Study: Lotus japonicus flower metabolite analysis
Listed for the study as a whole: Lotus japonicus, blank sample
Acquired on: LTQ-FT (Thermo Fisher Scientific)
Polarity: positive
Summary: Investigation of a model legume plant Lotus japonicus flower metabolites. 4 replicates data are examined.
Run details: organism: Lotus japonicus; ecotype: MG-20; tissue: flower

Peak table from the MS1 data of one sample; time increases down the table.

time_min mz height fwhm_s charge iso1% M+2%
34.42 328.233 7.3e3 18 - - -
34.45 388.255 2.2e3 7 - - -
34.46 843.259 9.7e3 10 - - -
34.48 492.245 5.3e3 5 - - -
34.51 1243.305 9.1e3 5 1 69 -
34.51 844.263 3.7e3 5 - - -
34.52 628.190 5.5e3 7 - - -
34.52 366.085 5.0e3 5 - - -
34.54 634.149 7.6e3 10 - - -
34.54 435.128 2.9e3 3 - - -
34.55 1222.356 1.2e4 14 1 70 -
34.57 344.228 6.7e3 4 - - -
34.59 1211.316 1.2e4 8 - - -
34.59 911.225 9.3e3 6 1 65 -
34.59 626.183 8.0e3 7 - - -
34.59 1207.331 7.1e3 12 - - -
34.61 741.228 1.5e4 8 - - -
34.62 449.110 1.1e4 11 - - -
34.62 378.601 1.0e4 8 - - -
34.62 911.725 9.0e3 4 - - -
34.63 271.188 1.4e4 19 - - -
34.63 634.655 9.8e3 6 - - -
34.63 919.221 8.0e3 4 - - -
34.65 612.149 1.2e4 6 - - -
34.65 598.176 6.1e3 7 - - -
34.66 256.177 1.8e4 3 - - -
34.67 596.153 1.3e4 6 - - -
34.67 1227.310 1.2e4 15 1 52 -
34.67 556.262 1.1e4 7 - - -
34.67 919.724 6.8e3 8 - - -
34.67 287.056 4.3e3 7 - - -
34.70 378.600 6.1e3 6 - - -
34.70 250.210 5.8e3 25 - - -
34.70 1243.308 5.2e3 4 - - -
34.73 267.236 7.5e3 126 - - -
34.74 984.303 4.7e3 4 - - -
34.80 379.101 5.2e3 12 - - -
34.84 388.254 6.7e3 3 - - -
34.85 256.174 1.7e4 3 - - -
34.89 786.305 1.2e4 9 - - -
34.89 481.099 5.1e3 17 - - -
34.90 791.260 2.1e3 5 - - -
34.92 344.228 8.3e3 13 - - -
34.94 950.295 4.4e3 4 - - -
34.94 372.260 2.7e3 10 - - -
34.96 269.113 5.4e3 10 - - -
34.98 321.108 1.4e4 11 - - -
34.98 338.135 1.0e4 11 - - -
34.99 473.181 4.7e3 7 - - -
35.01 508.218 5.6e3 9 - - -
35.01 322.295 1.7e3 5 - - -
35.02 256.176 1.1e4 3 - - -
35.02 950.295 5.4e3 6 - - -
35.04 933.269 7.1e3 13 - - -
35.05 598.344 3.9e3 6 - - -
35.07 800.264 6.7e3 8 - - -
35.07 392.288 1.9e3 4 - - -
35.08 765.228 3.3e3 10 - - -
35.08 294.259 3.1e3 17 - - -
35.14 1146.337 1.6e4 7 1 68 -
35.14 1129.309 1.1e4 7 1 67 -
35.14 1151.292 1.0e4 8 1 56 -
35.14 343.082 8.5e3 9 2 29 -
35.14 566.144 8.1e3 6 - - -
35.15 596.170 3.7e3 7 - - -
35.15 1164.355 3.2e3 3 - - -
35.17 601.151 2.0e3 3 - - -
35.18 621.182 1.3e4 8 - - -
35.18 354.177 7.2e3 9 - - -
35.18 1163.350 5.9e3 8 - - -
35.20 339.589 5.5e3 7 - - -
35.20 896.205 3.1e3 4 - - -
35.21 391.285 8.3e3 115 - - -
35.21 1214.421 6.2e3 4 - - -
35.23 622.184 3.1e3 5 - - -
35.24 388.257 7.5e3 3 - - -
35.24 545.201 3.1e3 6 - - -
35.26 328.233 1.2e4 90 - - -
35.26 540.245 1.5e4 9 1 28 -
35.31 611.162 4.3e3 4 - - -
35.32 711.179 4.9e3 8 - - -
35.34 253.219 5.4e3 3 - - -
35.34 482.261 6.2e3 8 - - -
35.36 497.201 4.1e3 8 - - -
35.37 314.124 1.6e4 12 - - -
35.37 297.097 3.7e3 8 - - -
35.37 481.099 3.2e3 13 - - -
35.37 239.149 2.0e3 4 - - -
35.39 457.208 8.6e3 8 - - -
35.40 475.218 4.9e3 9 - - -
35.40 839.277 3.3e3 4 - - -
35.43 834.322 4.7e3 6 - - -
35.45 543.184 1.1e4 9 1 29 -
35.45 1058.428 6.3e3 6 1 73 -
35.45 967.348 4.1e3 6 - - -
35.45 1063.383 3.2e3 4 - - -
35.46 460.146 2.5e3 4 - - -
35.48 372.262 5.8e3 5 - - -
35.49 294.259 2.9e3 6 - - -
35.56 253.221 1.9e3 9 - - -
35.57 763.209 1.1e4 8 1 35 -
35.59 741.201 1.6e4 7 1 32 -
35.60 595.168 1.8e3 4 - - -
35.62 447.108 3.7e3 5 - - -
35.62 396.151 3.4e3 7 - - -
35.64 760.306 4.7e3 8 - - -
35.64 675.191 3.4e3 6 - - -
35.65 349.089 1.0e4 8 - - -
35.65 670.236 6.1e3 10 - - -
35.68 565.156 1.3e4 8 1 30 -
35.69 432.265 1.0e4 3 - - -
35.71 372.262 8.1e3 3 - - -
35.71 297.097 1.6e4 11 - - -
35.71 481.099 3.0e3 9 - - -
35.73 314.124 9.3e3 11 - - -
35.74 595.167 2.1e3 5 - - -
35.76 239.148 6.5e3 3 - - -
35.77 568.240 5.0e3 9 - - -
35.79 495.114 2.6e3 8 - - -
35.79 736.318 1.7e3 4 - - -
35.82 899.285 3.6e3 4 - - -
35.85 256.174 1.4e4 3 - - -
35.87 1059.302 4.8e3 6 - - -
35.88 250.209 1.5e4 3 - - -
35.88 703.151 1.2e4 5 - - -
35.91 431.189 4.7e3 10 - - -
35.92 492.245 6.1e3 9 - - -
35.92 294.259 3.6e3 31 - - -
35.93 285.210 3.3e3 3 - - -
35.95 436.343 1.4e3 4 - - -
35.97 324.207 2.1e3 6 - - -
36.03 322.296 2.2e3 20 - - -
36.03 514.287 2.0e3 11 - - -
36.08 544.297 4.0e3 6 - - -
36.08 266.229 1.6e3 7 - - -
36.09 388.253 4.3e3 4 - - -
36.09 595.167 5.4e3 6 - - -
36.12 372.260 4.1e3 5 - - -
36.12 207.159 7.0e3 39 - - -
36.17 308.061 1.5e4 30 - - -
36.21 1255.260 1.0e4 10 2 141 -
36.22 540.173 1.5e4 14 - - -
36.22 1484.345 1.2e4 9 - - -
36.24 207.159 9.0e3 5 - - -
36.24 1256.260 8.3e3 8 - - -
36.24 328.234 5.2e3 3 - - -
36.26 1483.345 1.4e4 8 - - -
36.27 333.061 1.7e4 10 - - -
36.32 762.148 4.6e3 3 - - -
36.34 1043.140 3.1e3 4 - - -
36.35 308.562 5.3e3 7 - - -
36.38 579.067 5.6e3 7 - - -
36.39 252.217 1.5e4 56 - - -
36.39 328.234 6.8e3 12 - - -
36.41 391.285 6.3e3 8 - - -
36.41 344.229 5.5e3 11 - - -
36.42 284.207 1.0e4 15 - - -
36.45 295.268 1.1e4 49 - - -
36.45 522.075 3.8e3 8 - - -
36.46 1009.203 1.0e4 6 - - -
36.47 300.203 1.6e4 2 - - -
36.47 518.100 1.2e4 14 - - -
36.49 1034.285 5.2e3 6 - - -
36.50 498.123 6.9e3 8 - - -
36.51 1008.199 1.5e4 9 2 101 -
36.51 1006.253 1.5e4 9 1 42 -
36.51 1255.253 7.1e3 5 2 133 -
36.51 267.236 6.8e3 50 - - -
36.51 344.135 6.8e3 6 - - -
36.54 497.107 3.7e3 6 - - -
36.55 1256.262 9.4e3 6 - - -
36.55 858.280 1.4e4 8 - - -
36.57 1043.145 4.9e3 11 - - -
36.61 518.100 6.6e3 6 - - -
36.62 449.179 5.9e3 7 - - -
36.65 853.242 1.2e4 7 - - -
36.66 673.295 9.0e3 7 - - -
36.69 695.276 1.0e4 6 - - -
36.69 356.124 6.7e3 7 - - -
36.69 344.228 5.8e3 27 - - -
36.70 391.285 7.3e3 42 - - -
36.73 294.259 3.3e3 4 - - -
36.75 690.295 2.4e3 4 - - -
36.76 466.107 5.2e3 7 - - -
36.78 476.290 3.5e3 7 - - -
36.79 628.262 4.1e3 7 - - -
36.79 413.218 3.6e3 6 - - -
36.82 609.183 5.4e3 10 - - -
36.86 674.268 7.1e3 9 - - -
36.86 756.273 3.5e3 5 - - -
36.86 253.221 1.8e3 8 - - -
36.89 581.151 5.0e3 10 - - -
36.92 372.260 2.6e3 13 - - -
36.94 349.090 5.0e3 7 - - -
36.95 344.134 1.0e4 9 - - -
36.99 250.209 1.2e4 9 - - -
37.01 328.233 1.0e4 28 - - -
37.01 601.155 9.1e3 7 - - -
37.01 370.603 8.1e3 5 - - -
37.02 1060.301 8.5e3 6 - - -
